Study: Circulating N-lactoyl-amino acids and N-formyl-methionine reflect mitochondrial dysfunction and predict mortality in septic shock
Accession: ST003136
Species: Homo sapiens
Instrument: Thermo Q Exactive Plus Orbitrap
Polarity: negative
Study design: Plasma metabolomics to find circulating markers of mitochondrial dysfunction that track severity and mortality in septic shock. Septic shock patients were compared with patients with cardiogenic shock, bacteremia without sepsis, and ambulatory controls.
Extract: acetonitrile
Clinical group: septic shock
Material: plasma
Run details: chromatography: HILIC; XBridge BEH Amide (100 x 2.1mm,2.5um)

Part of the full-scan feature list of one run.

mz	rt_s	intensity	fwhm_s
99.009	237	1.2e5	11
305.066	237	1.1e5	5
219.124	237	7.4e4	6
143.035	238	7.4e5	5
82.954	238	6.9e5	22
228.028	238	5.8e5	6
208.075	238	5.6e5	6
160.062	238	3.8e5	6
100.049	238	2.9e5	5
210.072	238	2.2e5	5
84.951	238	2.1e5	20
194.906	238	1.8e5	9
128.108	238	1.4e5	5
119.947	238	1.1e5	9
116.072	238	8.5e4	7
385.031	238	8.0e4	10
362.146	238	6.6e4	6
330.919	238	5.7e4	5
155.002	240	5.9e5	16
124.002	240	2.6e5	16
142.020	240	2.4e5	17
279.023	240	1.4e5	6
232.976	240	1.2e5	7
357.999	240	1.1e5	5
208.935	240	1.1e5	7
146.025	240	9.0e4	17
127.001	240	8.9e4	11
257.044	240	8.8e4	6
230.997	241	1.1e6	5
523.255	241	1.1e5	5
230.062	241	1.1e5	6
154.977	241	1.0e5	5
354.084	241	8.8e4	7
257.820	241	7.7e4	5
74.962	241	7.6e4	6
174.023	242	4.9e5	5
187.073	242	4.7e5	5
209.013	242	4.3e5	6
327.072	242	3.6e5	6
273.108	242	3.6e5	6
228.065	242	3.4e5	10
149.046	243	1.3e6	6
333.009	243	1.1e6	5
121.030	243	1.0e6	6
175.098	243	5.5e5	5
282.990	243	4.6e5	6
307.043	243	3.1e5	6
212.969	243	2.9e5	6
191.093	243	2.1e5	7
156.007	243	1.8e5	6
597.209	243	1.8e5	5
116.051	243	1.6e5	5
357.044	243	1.6e5	5
112.017	243	1.3e5	5
192.088	243	1.2e5	6
214.966	243	9.9e4	5
263.038	243	8.8e4	6
173.057	243	7.6e4	5
443.156	245	8.5e5	6
261.041	245	3.9e5	8
231.068	245	3.6e5	4
239.988	245	2.3e5	7
285.086	245	2.1e5	7
225.065	245	1.1e5	6
280.084	246	1.1e6	6
283.119	246	8.7e5	6
171.028	246	8.3e5	6
147.030	246	7.4e5	12
271.070	246	5.8e5	7
216.981	246	4.3e5	4
174.038	246	4.0e5	6
257.035	246	3.9e5	5
276.077	246	3.8e5	6
259.013	246	3.7e5	9
263.093	246	3.5e5	6
367.105	246	2.6e5	8
288.986	246	2.5e5	7
352.065	246	2.5e5	4
319.000	246	7.7e4	6
256.103	247	1.2e6	6
264.089	247	1.1e6	5
71.014	247	9.5e5	7
357.067	247	5.9e5	6
74.024	247	5.3e5	6
207.058	247	5.2e5	6
185.076	247	5.2e5	6
425.148	247	4.4e5	5
269.088	247	4.3e5	7
260.082	247	4.3e5	5
147.045	247	4.1e5	7
360.077	247	4.0e5	5
428.157	247	3.1e5	7
272.098	247	3.1e5	6
88.568	247	2.6e5	7
275.114	247	2.2e5	5
246.075	247	1.9e5	8
356.070	247	1.9e5	8
185.021	247	1.7e5	11
283.030	247	1.4e5	8
153.056	247	1.2e5	6
